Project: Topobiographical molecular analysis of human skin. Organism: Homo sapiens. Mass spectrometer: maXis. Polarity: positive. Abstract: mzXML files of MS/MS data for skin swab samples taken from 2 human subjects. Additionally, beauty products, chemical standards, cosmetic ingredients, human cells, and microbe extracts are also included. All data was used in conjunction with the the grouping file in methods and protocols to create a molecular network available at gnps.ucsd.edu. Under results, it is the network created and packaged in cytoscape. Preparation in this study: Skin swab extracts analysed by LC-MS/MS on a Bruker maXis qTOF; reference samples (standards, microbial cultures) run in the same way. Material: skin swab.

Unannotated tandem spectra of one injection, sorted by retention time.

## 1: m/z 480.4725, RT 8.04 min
m/z;intensity
133.0858;19.5
141.1134;5.1
177.1120;12.5
195.1191;4.7
221.1414;5.0
225.2568;7.7
239.1471;31.8
241.1573;7.2
313.3105;12.2
337.1012;5.0
357.3375;5.4
463.3982;100.0
464.4033;42.9
465.4069;5.8

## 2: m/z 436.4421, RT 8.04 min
m/z;intensity
107.0722;4.5
125.1298;4.3
133.0863;21.3
151.0950;8.3
163.0765;4.7
169.1989;7.4
177.1101;10.3
183.2030;5.6
195.1233;55.9
313.3052;12.1
372.2022;4.5
419.3724;100.0
420.3778;50.6
421.3822;10.3

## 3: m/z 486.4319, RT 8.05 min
m/z;intensity
109.0626;44.0
141.0911;90.0
142.1180;100.0
185.1295;54.0
211.1025;54.0
269.2544;44.0
279.7728;48.0
300.2967;50.0
310.1864;50.0
311.3010;54.0
311.7010;50.0
406.3594;64.0
424.3750;50.0
443.2960;46.0

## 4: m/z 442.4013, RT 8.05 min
m/z;intensity
115.0566;78.6
123.1140;82.1
143.1010;89.3
163.1603;85.7
169.1523;100.0
175.1418;89.3
205.1917;89.3
253.1947;78.6
267.1801;89.3
304.3485;82.1
357.3546;92.8
423.3352;82.1
424.3217;100.0
427.3632;92.8

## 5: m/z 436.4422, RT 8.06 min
m/z;intensity
97.1007;3.6
131.0705;3.7
133.0861;12.0
151.0945;6.6
177.1112;13.1
178.1110;3.8
195.1224;34.8
197.1312;4.6
311.1557;3.7
313.3091;11.8
375.3483;6.3
419.3738;100.0
420.3769;22.2
421.3735;4.7

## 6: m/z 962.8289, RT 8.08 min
m/z;intensity
115.1142;75.0
127.0790;82.1
127.1059;71.4
183.1222;100.0
231.2005;85.7
281.2480;85.7
291.2252;78.6
291.9381;71.4
349.2522;71.4
485.3108;78.6
521.3847;78.6
586.3923;75.0
662.4549;78.6
960.6796;85.7

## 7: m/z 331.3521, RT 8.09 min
m/z;intensity
105.0321;25.9
106.0336;5.0
141.1573;4.4
149.0596;100.0
150.0614;14.3
176.0192;4.4
267.1996;4.6
267.2354;6.0
292.2984;4.2
323.2429;4.4
329.1934;5.6

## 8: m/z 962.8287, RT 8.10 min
m/z;intensity
115.1120;34.9
117.0894;36.5
141.1124;41.3
173.1551;100.0
175.1286;34.9
177.1526;34.9
231.1962;50.8
232.1860;39.7
397.8430;34.9
405.3233;36.5
506.3550;34.9
608.4797;39.7
945.7013;39.7
959.6201;52.4

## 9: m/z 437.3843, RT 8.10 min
m/z;intensity
95.0853;57.5
109.1021;57.5
119.0512;62.5
121.1021;62.5
133.0985;92.5
159.1094;55.0
171.1103;60.0
173.0954;57.5
183.1140;57.5
195.1191;67.5
205.1859;67.5
239.1452;100.0
392.1920;62.5
435.2738;85.0

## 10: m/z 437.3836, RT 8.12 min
m/z;intensity
133.0917;100.0
147.0862;57.2
174.1381;57.2
199.1053;71.4
201.0685;64.3
211.1413;61.9
217.1584;54.8
227.2378;54.8
233.1838;59.5
237.1721;59.5
245.1350;61.9
253.1978;54.8
263.1749;54.8
353.2730;54.8

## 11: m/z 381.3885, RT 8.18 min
m/z;intensity
93.0700;35.4
105.0703;40.3
119.0867;32.9
125.0586;30.5
141.0652;31.7
145.0985;53.7
147.1159;47.6
159.1179;100.0
175.1497;46.4
213.1637;53.7
261.2641;40.3
273.2600;35.4
275.2944;36.6
313.2827;32.9

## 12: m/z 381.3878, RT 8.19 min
m/z;intensity
131.0858;47.7
133.1027;64.2
145.1012;58.7
147.1173;44.0
159.1157;100.0
160.1143;35.8
163.1476;33.0
173.1331;61.5
187.1451;47.7
241.1907;45.9
255.2116;53.2
261.2588;48.6
275.2730;42.2
301.2890;36.7

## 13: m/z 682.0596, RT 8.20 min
m/z;intensity
124.0800;4.9
164.0785;3.6
175.0972;4.1
209.1554;4.0
265.2402;4.3
297.2174;3.8
337.1061;46.1
338.1117;14.6
339.1115;4.9
365.1353;100.0
366.1399;25.8
381.3646;4.1
383.2229;3.6
603.4470;7.0

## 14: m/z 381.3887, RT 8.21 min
m/z;intensity
105.0699;20.9
107.0854;23.0
117.0695;24.3
131.0840;29.7
133.1015;74.3
145.0980;100.0
147.1166;22.3
151.1441;35.1
159.1170;24.3
173.1363;41.2
255.2102;27.7
261.2572;62.8
275.2716;26.3
339.2950;19.6

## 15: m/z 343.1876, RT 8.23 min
m/z;intensity
105.0342;78.2
106.0386;6.6
109.0605;5.7
163.0749;100.0
164.0771;9.2
191.0220;6.0
201.1192;6.9
209.0805;6.0
217.0616;6.0
231.2083;7.5
275.2019;6.3
291.2114;6.6
309.2008;12.6
340.3909;6.0

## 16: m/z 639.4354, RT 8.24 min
m/z;intensity
195.1246;10.1
208.1472;10.1
277.1879;11.3
337.1083;10.5
347.2796;10.5
377.8068;10.9
505.2888;12.2
559.4161;100.0
560.4218;58.0
561.4354;20.6
628.9434;10.5
629.4461;12.2
636.4995;13.4
637.4477;24.4

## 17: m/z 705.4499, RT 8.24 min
m/z;intensity
239.0836;21.2
283.1105;24.0
284.1162;18.4
288.0172;15.1
365.1362;53.1
366.1488;26.3
405.2938;23.5
585.4366;100.0
586.4378;33.5
601.4314;17.9
604.4445;20.7
605.4648;30.7
658.4806;26.3
703.4766;23.5

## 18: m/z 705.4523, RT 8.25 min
m/z;intensity
239.0837;18.3
283.1084;27.8
365.1347;100.0
366.1400;16.8
433.2022;14.1
585.4356;46.1
586.4351;50.3
603.4496;15.2
606.4597;17.3
625.4169;18.9
625.4935;18.9
626.5150;21.5
703.4384;16.8
703.4951;23.0

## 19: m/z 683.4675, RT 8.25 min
m/z;intensity
231.1661;7.3
270.1850;6.5
337.1025;11.1
338.1085;10.8
365.1380;22.2
365.9909;7.9
366.1375;15.2
442.2527;6.8
601.4991;6.8
603.4421;100.0
604.4501;29.8
605.4458;15.7
653.4754;9.2
681.4831;8.7

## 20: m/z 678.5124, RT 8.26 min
m/z;intensity
221.1309;6.7
337.1040;67.7
338.1086;17.5
365.1358;100.0
366.1408;16.4
367.1406;25.9
570.8578;7.3
573.3832;6.5
581.4631;11.1
598.4904;60.9
599.4914;32.1
600.1704;6.5
601.4898;7.6
603.4423;18.9

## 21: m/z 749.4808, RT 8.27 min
m/z;intensity
142.9346;33.3
173.1535;78.2
269.7192;47.1
289.2364;67.8
337.1002;43.7
356.7910;34.5
365.1342;60.9
629.4594;97.7
630.4622;100.0
647.4682;75.9
648.4686;40.2
743.5626;42.6
745.5716;39.1
747.4667;57.5

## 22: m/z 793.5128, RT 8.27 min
m/z;intensity
211.0778;22.2
216.9182;19.7
243.1219;19.7
338.1058;25.6
365.1291;54.7
481.3783;19.7
554.4360;22.2
673.4827;100.0
674.4828;26.5
675.4985;23.9
693.5094;34.2
707.4086;25.6
777.3401;19.7
787.0159;19.7

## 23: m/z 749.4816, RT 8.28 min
m/z;intensity
104.0589;22.6
124.0799;21.7
173.1568;43.5
233.1733;32.2
239.0846;74.8
309.1273;33.0
365.1376;47.0
629.4586;100.0
630.4699;59.1
648.4689;24.3
662.9357;22.6
728.5482;22.6
731.5352;22.6
747.5535;24.3

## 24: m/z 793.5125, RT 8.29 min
m/z;intensity
141.0887;28.2
184.8833;28.2
227.1208;27.1
283.1083;28.2
365.1379;43.5
406.2911;30.6
552.5413;29.4
585.4294;28.2
673.4825;100.0
675.5253;27.1
692.4981;55.3
694.4865;34.1
713.5422;44.7
774.4763;32.9

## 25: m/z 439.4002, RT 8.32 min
m/z;intensity
93.0700;67.3
123.1162;87.7
135.1157;75.5
137.1319;73.5
149.0630;73.5
149.0996;89.7
149.1334;81.6
173.1346;63.2
187.1505;71.4
191.0824;63.2
191.1786;75.5
217.1496;83.7
255.2312;100.0
268.2830;65.3

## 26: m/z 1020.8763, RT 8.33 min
m/z;intensity
115.1142;75.0
173.1513;100.0
213.1628;78.6
223.1649;71.4
231.2054;82.2
291.2081;85.7
364.2243;85.7
366.2535;96.4
409.2423;75.0
444.0917;78.6
583.4108;82.2
881.5196;85.7
1004.7639;82.2
1018.7663;75.0

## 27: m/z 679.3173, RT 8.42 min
m/z;intensity
115.0523;7.6
163.0765;7.3
207.0901;6.6
243.1468;8.2
283.2657;7.3
312.1365;7.3
335.2201;8.5
337.1053;71.0
338.1032;24.5
365.1366;100.0
366.1397;49.0
461.8389;9.4
675.4770;7.3
677.4566;7.9

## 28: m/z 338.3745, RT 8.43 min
m/z;intensity
111.1161;22.9
123.1174;16.5
149.1311;22.3
153.1618;14.4
156.1431;20.7
167.1405;19.1
184.1692;27.7
198.1830;26.1
240.2350;30.9
254.2525;19.1
303.3013;49.5
321.3156;100.0
322.3149;45.2
330.2043;14.9

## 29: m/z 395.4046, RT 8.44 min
m/z;intensity
105.0667;100.0
117.0701;32.9
125.1320;30.7
131.0885;32.9
133.0981;43.2
145.1033;54.5
147.0863;29.5
148.1274;30.7
159.1157;36.3
187.1455;35.2
191.0659;29.5
213.1657;35.2
255.2140;40.9
287.2619;31.8

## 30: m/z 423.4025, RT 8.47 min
m/z;intensity
105.0697;42.9
109.1000;34.9
119.0850;26.4
121.1016;23.1
135.1183;23.6
149.1345;24.5
201.1654;36.8
203.1781;36.3
205.1941;22.6
219.1739;61.3
299.2363;22.2
327.2698;100.0
339.2690;54.7
340.2723;35.8

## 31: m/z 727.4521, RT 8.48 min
m/z;intensity
107.0845;8.8
147.1164;12.3
236.1505;10.7
245.0292;8.4
245.1506;10.7
295.6870;9.2
315.2036;8.4
337.1054;100.0
338.1096;21.8
360.2470;10.0
389.2796;9.2
413.2542;10.0
448.9865;8.8
688.4045;11.1

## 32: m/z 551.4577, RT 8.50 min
m/z;intensity
115.1102;30.4
117.0921;34.8
173.1527;42.0
277.2171;53.6
295.2263;36.9
296.2307;26.1
371.2300;26.8
539.9116;31.2
540.4131;56.5
542.3875;57.2
543.3942;32.6
548.4285;68.1
548.9246;51.5
549.4371;100.0

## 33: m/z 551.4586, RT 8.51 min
m/z;intensity
295.2246;36.5
296.2333;33.8
301.2160;28.4
533.4575;34.5
539.9163;41.9
540.4101;79.1
540.9085;28.4
542.3923;47.3
542.8967;50.7
543.3994;29.1
548.9261;100.0
549.4234;28.4
549.4370;45.3
549.9289;46.0

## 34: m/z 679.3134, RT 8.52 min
m/z;intensity
146.1691;3.8
205.0551;4.1
269.2611;3.8
307.1858;3.8
308.1937;3.8
309.2838;4.0
322.8428;4.1
337.1070;32.5
338.1117;10.8
365.1356;100.0
366.1409;21.5
367.1408;4.9
421.3496;4.0
677.4476;4.3

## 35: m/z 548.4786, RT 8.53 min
m/z;intensity
115.1137;16.1
117.0917;17.9
173.1519;30.1
174.1592;20.2
231.1924;17.5
269.7170;21.1
270.2179;18.8
405.3354;14.8
539.9108;100.0
540.4065;49.3
540.9139;39.9
542.3859;51.6
542.8936;22.4
545.3875;15.2

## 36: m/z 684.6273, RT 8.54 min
m/z;intensity
123.0788;33.3
132.9599;32.1
133.0875;53.1
265.1755;33.3
338.1143;53.1
339.1159;42.0
365.1417;50.6
366.1418;54.3
367.1447;34.5
416.2570;34.5
557.7560;37.0
667.5367;100.0
668.5307;38.3
682.5215;35.8

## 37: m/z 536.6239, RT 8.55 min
m/z;intensity
153.1644;18.9
171.1105;20.8
172.9647;22.6
174.1198;25.5
177.1131;18.9
200.1984;33.0
221.1913;22.6
250.1981;19.8
261.2079;19.8
279.2012;21.7
284.2992;100.0
285.3029;25.5
298.9615;19.8
363.3220;19.8

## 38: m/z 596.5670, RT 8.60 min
m/z;intensity
121.1037;7.6
133.0876;13.4
177.1093;21.0
221.1380;7.9
226.9539;7.9
266.1704;7.9
279.2356;8.2
327.2004;14.9
341.3427;11.5
385.3733;10.0
579.4870;100.0
580.4882;28.0
581.4793;9.1
593.4801;7.9

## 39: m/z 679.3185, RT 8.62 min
m/z;intensity
176.0297;5.1
270.1001;4.5
321.2497;4.9
336.8858;4.7
337.1037;63.7
338.1077;12.7
339.1117;5.7
365.1348;100.0
366.1375;31.2
367.1352;7.4
383.1332;6.4
383.1605;4.9
421.2350;4.7
677.5156;6.2

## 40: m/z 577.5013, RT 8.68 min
m/z;intensity
117.0903;23.2
173.1531;33.8
298.7394;40.8
327.7611;32.4
337.1074;44.4
365.1412;30.3
366.1415;25.4
536.5697;31.0
560.4991;23.9
568.9320;100.0
569.4347;60.5
571.4211;34.5
572.4197;31.0
575.4199;36.6

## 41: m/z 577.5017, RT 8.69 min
m/z;intensity
115.1136;39.7
173.1531;30.9
231.1905;22.2
261.1102;25.3
269.7179;40.2
337.1075;85.0
365.1354;36.6
536.5685;25.8
560.4916;34.5
568.9305;100.0
569.4389;65.0
569.9351;52.1
571.4152;33.5
571.9148;24.7

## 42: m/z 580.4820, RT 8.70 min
m/z;intensity
173.1535;14.1
267.1574;14.1
272.1939;19.6
537.5931;14.5
568.9321;34.9
569.4362;31.9
569.9382;20.4
571.4084;34.9
571.9183;27.2
572.4149;15.8
577.4491;66.0
577.9504;100.0
578.4550;73.2
578.9560;16.2

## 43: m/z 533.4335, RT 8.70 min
m/z;intensity
141.0912;48.0
163.1502;50.0
174.9946;44.0
183.0496;48.0
199.1419;46.0
211.1270;42.0
266.2807;50.0
280.2613;48.0
284.2961;100.0
359.0971;44.0
479.4156;44.0
489.4195;50.0
495.4111;58.0
499.1624;44.0

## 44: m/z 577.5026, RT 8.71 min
m/z;intensity
117.0901;19.1
173.1550;38.4
233.1763;14.6
261.1115;18.5
269.7251;17.0
289.2354;17.0
337.1082;44.1
536.5675;16.7
568.9308;100.0
569.4350;90.8
569.9340;48.5
570.4374;15.8
571.4120;38.4
571.9143;19.9

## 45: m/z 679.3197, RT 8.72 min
m/z;intensity
99.0402;4.4
131.0842;4.4
336.2658;4.6
337.1052;70.0
338.1054;5.7
365.1359;100.0
366.0467;4.4
366.1414;24.9
438.3617;4.4
635.4941;4.4
669.8912;4.6
675.4968;4.4
676.4636;5.3
677.4655;6.3

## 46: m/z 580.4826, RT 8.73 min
m/z;intensity
173.1559;25.2
231.1964;17.6
241.2001;13.9
270.2172;13.4
327.7595;14.3
337.1050;12.4
568.9286;44.8
569.4366;52.2
569.9383;26.5
571.4119;27.5
571.9142;13.4
577.4460;100.0
577.9498;82.9
578.4508;39.1

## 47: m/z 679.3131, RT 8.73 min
m/z;intensity
117.0896;3.2
139.0815;3.2
141.1139;2.9
261.1116;3.3
263.1333;3.2
337.1037;67.1
338.1078;11.9
365.1359;100.0
366.1361;18.8
367.1369;4.7
592.4813;5.2
599.6792;3.2
676.4808;4.3
677.4465;4.7

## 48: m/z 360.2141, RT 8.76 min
m/z;intensity
105.0337;28.4
106.0376;5.2
118.0792;2.6
122.9861;2.3
131.9187;3.4
134.9989;2.2
162.7949;2.4
163.0750;100.0
163.1205;2.4
164.0797;20.9
165.0779;2.4
220.8927;2.6
221.1173;2.2

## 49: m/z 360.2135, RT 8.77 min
m/z;intensity
105.0335;31.1
106.0387;2.8
122.9023;3.1
144.9288;3.0
163.0435;2.9
163.0750;100.0
164.0762;11.3
165.0869;3.8
205.0778;2.9
209.1698;2.8
242.8399;3.4
254.9187;2.6
301.2174;3.0
339.1706;2.6

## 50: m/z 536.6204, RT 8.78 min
m/z;intensity
95.0834;62.5
125.0920;62.5
133.0813;55.0
144.1376;50.0
150.9821;67.5
159.0843;55.0
172.1680;47.5
200.2039;50.0
208.1042;50.0
224.1730;47.5
284.2960;100.0
313.0892;57.5
324.2911;55.0
498.2431;50.0

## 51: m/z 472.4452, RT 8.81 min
m/z;intensity
97.0497;42.6
134.9850;35.2
143.0775;35.2
151.1116;35.2
161.0743;37.0
175.0156;37.0
181.1874;35.2
213.1628;38.9
249.9150;37.0
295.3048;40.7
319.9055;40.7
435.3819;37.0
437.3604;92.6
456.3751;100.0

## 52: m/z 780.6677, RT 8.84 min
m/z;intensity
109.0585;4.3
115.1098;6.0
117.0916;6.9
173.1523;13.2
231.1934;5.9
283.2717;6.5
337.1030;11.4
365.1356;100.0
366.1378;18.7
441.2963;6.4
471.3030;15.6
775.0582;5.3
777.5154;4.3
778.4385;4.3

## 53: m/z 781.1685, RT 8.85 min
m/z;intensity
115.1107;19.5
145.1181;6.3
151.0433;5.8
173.1518;13.0
233.1734;12.3
291.2220;7.8
350.2639;7.0
365.1371;100.0
366.1385;20.2
465.3640;7.0
471.3120;7.8
545.3400;5.8
697.4706;5.8
779.5079;6.7

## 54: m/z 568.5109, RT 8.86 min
m/z;intensity
125.0934;16.1
151.1094;24.5
153.0890;12.8
167.1059;14.1
169.0878;15.1
191.1431;10.4
195.1019;22.5
259.1729;23.2
277.1825;47.0
279.1967;10.7
295.1879;100.0
296.1956;9.4
337.1128;11.4
553.4364;11.1

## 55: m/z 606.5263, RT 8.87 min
m/z;intensity
124.0779;34.1
255.2383;42.4
269.7181;52.9
270.7346;31.8
365.1393;88.2
367.1448;34.1
423.3554;43.5
597.9565;68.2
598.4553;42.4
598.9634;100.0
600.4211;34.1
600.9412;68.2
601.4284;50.6
603.4093;34.1

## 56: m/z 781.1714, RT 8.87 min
m/z;intensity
115.1113;6.0
117.0912;8.2
173.1514;14.8
175.1378;4.3
231.1939;5.7
311.2171;3.7
337.1050;7.5
365.1357;100.0
366.1434;25.1
407.3665;4.0
471.3371;4.6
772.0852;5.7
772.5917;5.8
779.5429;6.4

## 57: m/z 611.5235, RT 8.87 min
m/z;intensity
95.0835;13.7
135.0475;8.8
173.1516;11.4
200.1619;9.5
214.1568;14.7
231.1898;11.1
243.1778;11.8
270.2180;9.1
285.2162;13.1
295.2250;25.8
423.3604;100.0
424.3650;53.3
609.4401;16.7
609.4824;9.1

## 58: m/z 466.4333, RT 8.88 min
m/z;intensity
99.0434;26.6
101.0565;9.6
107.0866;9.2
119.0491;10.0
119.0830;16.6
127.1463;8.9
133.1000;34.7
147.1178;11.1
157.0985;12.5
175.1121;18.8
193.1227;100.0
194.1249;21.8
275.1581;10.3
283.2669;15.5

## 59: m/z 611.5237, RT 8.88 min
m/z;intensity
115.1125;12.5
122.1073;12.9
149.0995;14.7
173.1536;18.8
185.1332;21.6
214.1547;14.1
231.1899;12.9
243.1778;14.4
295.2307;17.6
298.7483;8.1
337.1086;10.7
423.3604;100.0
424.3657;45.1
608.9456;16.9

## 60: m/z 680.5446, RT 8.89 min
m/z;intensity
241.2212;7.8
327.0804;26.2
337.1044;71.1
338.1046;14.8
365.1364;100.0
366.1413;31.4
383.1408;31.1
384.1371;12.2
439.2027;32.5
440.2054;12.4
495.2638;19.0
496.2745;10.7
663.4525;89.5
664.4550;29.6

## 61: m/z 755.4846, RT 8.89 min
m/z;intensity
115.1142;6.6
251.1708;6.9
283.2491;9.0
297.2792;7.2
303.2224;7.8
337.1048;100.0
338.1039;24.9
365.1273;16.5
425.2809;6.9
444.2554;6.6
585.7379;7.2
715.4117;7.5
725.1504;7.8
753.5319;12.9

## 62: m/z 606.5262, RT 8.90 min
m/z;intensity
115.1110;19.2
117.0893;21.6
147.0478;15.1
173.1522;69.2
233.1752;20.2
269.7170;23.6
327.7612;30.2
365.1365;27.4
597.9553;100.0
598.4536;61.3
598.9570;36.0
599.4611;20.2
600.4315;37.3
600.9388;14.7

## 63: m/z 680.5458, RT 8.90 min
m/z;intensity
327.0775;25.5
328.0819;9.2
337.1046;59.5
338.1055;9.7
365.1356;100.0
366.1385;23.5
383.1381;33.6
439.2039;38.2
440.2085;8.9
495.2650;22.9
496.2715;8.9
663.4531;65.1
664.4589;23.0
665.4627;12.6

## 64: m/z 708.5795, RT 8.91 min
m/z;intensity
246.9839;5.3
269.2485;7.0
327.0799;5.8
365.1344;100.0
366.1360;14.5
383.1381;19.6
384.1452;9.9
439.2024;14.8
440.2066;8.9
495.2633;12.6
496.2997;7.3
663.4547;23.0
664.4548;23.7
705.4861;5.3

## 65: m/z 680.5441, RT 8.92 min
m/z;intensity
251.0455;10.5
261.1046;13.2
327.0795;47.4
337.1060;71.7
365.1369;86.4
366.1391;35.1
383.1409;40.2
439.2051;78.3
440.2037;11.8
495.2666;27.4
496.2699;11.9
607.3881;13.9
663.4542;100.0
664.4574;47.1

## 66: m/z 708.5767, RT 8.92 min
m/z;intensity
251.0409;7.6
270.2540;8.0
327.0774;13.8
365.1352;100.0
366.1404;19.4
367.1404;9.2
383.1416;23.8
384.1402;7.0
439.2065;17.6
495.2679;15.8
496.2589;8.8
663.4528;37.2
664.4695;27.0
665.4728;16.2

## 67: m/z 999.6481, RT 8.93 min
m/z;intensity
207.1447;3.5
231.0485;3.6
270.2344;4.3
337.1040;100.0
338.1083;10.2
339.1124;6.3
423.2007;3.5
429.3132;3.5
441.3019;4.6
495.2672;4.1
664.4547;5.0
685.4414;16.7
686.4426;6.1
994.3740;3.6

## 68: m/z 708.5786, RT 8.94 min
m/z;intensity
251.0420;4.1
307.1096;5.0
327.0781;8.7
365.1372;100.0
366.1401;21.2
383.1412;25.3
439.2021;35.4
440.2019;15.3
495.2653;12.0
607.3915;5.5
608.3934;4.0
663.4536;52.1
664.4545;21.1
665.4515;5.7

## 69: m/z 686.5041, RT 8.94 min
m/z;intensity
153.1251;40.8
181.0940;38.9
193.1248;44.4
233.1113;42.6
267.1568;55.6
278.2885;40.8
283.1724;42.6
326.2244;42.6
328.7539;42.6
333.1669;46.3
412.4066;42.6
653.4540;42.6
666.4620;100.0
684.4725;51.9

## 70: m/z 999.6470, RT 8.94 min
m/z;intensity
192.9425;5.1
237.1480;4.9
336.3008;5.4
337.1048;100.0
337.1601;4.9
338.1088;32.9
413.2671;5.8
572.3514;5.1
685.4352;22.4
686.4241;14.0
782.2829;4.9
918.3575;4.9
996.7172;7.0
997.7942;7.5

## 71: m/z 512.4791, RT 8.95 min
m/z;intensity
99.0441;10.3
113.0612;5.5
119.0839;6.4
129.0537;4.4
133.1034;8.9
148.1155;4.5
151.1112;6.8
165.1298;7.7
175.1122;12.4
193.1219;26.0
194.1244;8.8
195.1344;5.0
211.1336;100.0
212.1359;11.2

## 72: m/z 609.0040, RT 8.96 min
m/z;intensity
115.1126;14.6
117.0946;11.5
173.1541;13.1
175.1349;11.3
233.1733;8.5
307.7404;8.8
365.1372;8.8
371.2413;8.8
597.9528;27.1
598.4552;15.8
599.4993;9.4
606.4669;91.9
606.9671;100.0
607.4704;34.3

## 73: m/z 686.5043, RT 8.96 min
m/z;intensity
115.0738;40.7
142.1206;44.1
143.0679;39.0
177.1265;45.7
203.8356;44.1
215.1650;45.7
221.1146;89.8
267.1559;40.7
379.2014;49.1
497.2784;44.1
610.4098;52.5
665.4625;100.0
666.4726;50.8
686.5046;71.2

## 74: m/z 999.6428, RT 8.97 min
m/z;intensity
95.0874;5.0
109.1043;5.3
141.1173;5.0
213.1021;5.7
277.1189;5.5
337.1053;100.0
338.1060;31.6
339.1105;11.5
355.1109;6.0
379.9142;5.5
398.3316;6.0
586.8651;6.2
685.4352;23.7
686.4410;6.9

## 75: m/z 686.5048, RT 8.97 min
m/z;intensity
112.0839;32.5
157.1265;100.0
194.1650;31.3
206.1404;37.4
250.1384;30.1
273.2141;31.3
384.1446;38.6
386.0229;31.3
386.1469;39.8
407.3062;32.5
471.3007;33.8
600.5071;30.1
665.4564;72.3
666.4610;36.1

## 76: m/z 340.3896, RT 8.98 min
m/z;intensity
105.0319;14.6
112.9084;8.3
119.0860;8.3
163.0766;61.3
164.0735;11.1
217.0795;10.7
255.0618;7.9
295.0347;7.5
325.1764;8.7
337.1046;7.5
338.1086;100.0

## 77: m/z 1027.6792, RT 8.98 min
m/z;intensity
111.0841;4.5
163.0741;4.0
224.1673;3.6
224.2030;4.7
245.1446;5.1
271.2420;4.3
291.2084;4.2
351.2433;4.5
365.1346;100.0
366.1399;21.0
382.1302;4.5
406.3197;4.5
663.4384;4.7
685.4323;10.5

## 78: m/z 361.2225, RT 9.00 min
m/z;intensity
91.0536;3.0
105.0326;45.3
106.0395;2.8
107.9650;3.3
119.0253;3.9
158.9716;3.3
163.0750;100.0
164.0781;16.6
165.0964;2.8
183.1035;3.3
211.2368;3.1
221.1203;2.8
254.8554;3.0

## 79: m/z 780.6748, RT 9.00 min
m/z;intensity
115.1125;50.4
117.0893;27.0
173.1536;25.5
175.1353;35.5
184.0761;29.8
233.1780;38.3
255.2365;27.7
325.2768;20.6
337.1003;21.3
353.3518;25.5
365.1342;100.0
741.4053;22.0
772.0754;28.4
778.5915;21.3

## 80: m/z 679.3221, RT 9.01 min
m/z;intensity
327.0787;16.2
337.1063;46.0
338.1092;5.9
365.1351;100.0
366.1395;26.1
383.1416;25.0
439.2031;27.2
440.2084;9.0
495.2637;14.3
496.2717;5.0
607.3888;9.1
663.4532;71.3
664.4571;32.1
665.4557;8.0

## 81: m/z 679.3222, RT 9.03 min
m/z;intensity
251.0447;7.8
327.0763;24.2
337.1021;64.3
338.1039;9.9
365.1362;100.0
366.1380;27.6
383.1380;24.1
439.2048;33.2
495.2666;12.1
496.2804;8.4
607.3906;6.0
663.4537;54.5
664.4562;22.4
665.4638;9.8

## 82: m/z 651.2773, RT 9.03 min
m/z;intensity
109.0668;3.5
112.0859;3.3
123.0456;3.6
133.1020;3.8
160.9658;3.8
255.2259;3.8
257.1936;4.0
337.1046;100.0
338.1052;29.8
339.1115;10.7
607.4651;3.5
648.4662;3.6
649.4422;5.2
649.4841;6.0

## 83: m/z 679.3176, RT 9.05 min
m/z;intensity
327.0802;14.5
328.0805;4.1
337.1035;63.2
338.1086;8.4
365.1358;100.0
366.1390;37.5
383.1385;18.8
384.1412;6.5
439.2051;19.1
440.2143;3.9
495.2622;5.5
496.2590;5.7
663.4503;34.0
664.4559;15.3

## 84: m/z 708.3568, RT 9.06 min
m/z;intensity
365.1351;100.0
366.1395;26.9
367.1479;5.1
403.2433;2.4
425.3300;2.6
495.2646;5.7
496.2693;3.7
551.3297;6.8
607.3903;9.8
608.3919;5.5
663.4485;2.9
705.5223;2.4
706.5029;3.4
706.5596;3.1

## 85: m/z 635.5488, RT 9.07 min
m/z;intensity
115.1115;67.3
116.0848;27.4
117.0906;75.8
133.0837;32.6
161.0919;26.3
173.1521;34.7
203.1887;27.4
327.7628;28.4
617.4458;27.4
626.9719;100.0
627.4804;55.8
629.0047;29.5
632.5312;33.7
633.4503;28.4

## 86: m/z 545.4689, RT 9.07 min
m/z;intensity
109.0668;65.0
128.0605;55.0
140.0845;65.0
151.0809;50.0
159.1156;67.5
195.1441;55.0
210.1487;50.0
229.1422;67.5
261.1445;100.0
262.1604;65.0
283.2791;50.0
337.1087;95.0
377.7814;50.0
543.3935;75.0

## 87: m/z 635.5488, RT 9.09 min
m/z;intensity
115.1127;33.8
173.1536;54.3
231.1967;24.4
233.1779;29.4
337.1032;24.4
385.7960;27.9
427.2944;16.9
626.9734;100.0
627.4740;72.7
627.9852;24.4
629.4487;25.4
629.9565;16.9
633.4245;23.4
633.4695;28.9

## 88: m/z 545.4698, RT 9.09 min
m/z;intensity
115.0779;40.0
126.0969;49.1
149.0581;40.0
177.1262;40.0
233.0787;45.5
239.9699;40.0
240.1178;49.1
247.0971;45.5
255.2744;41.8
261.1457;58.2
297.2928;43.6
337.1093;100.0
543.4109;54.6
543.4605;45.5

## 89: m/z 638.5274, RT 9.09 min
m/z;intensity
173.1549;12.1
231.1921;7.5
233.1737;9.6
283.2589;6.7
325.2012;8.4
350.2535;6.9
626.9827;15.2
627.4759;21.9
627.9820;6.9
629.9573;12.9
635.4867;81.8
635.9887;100.0
636.4862;43.4
636.9991;20.5

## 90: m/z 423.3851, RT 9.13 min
m/z;intensity
93.0701;64.9
116.0848;75.7
165.1602;51.4
170.1002;59.5
172.1444;56.7
177.1157;64.9
203.0555;62.2
217.1995;62.2
237.2161;62.2
285.2604;59.5
337.1053;78.4
338.1115;56.7
365.1342;100.0
421.2695;54.1

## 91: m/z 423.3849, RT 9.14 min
m/z;intensity
107.0681;25.0
155.1418;28.8
158.9616;25.0
172.1446;28.8
174.1041;28.8
195.1220;25.0
211.1646;25.0
254.8776;26.3
335.3477;28.8
337.1024;100.0
338.1060;31.3
377.3282;32.5
387.4227;27.5
393.8637;30.0
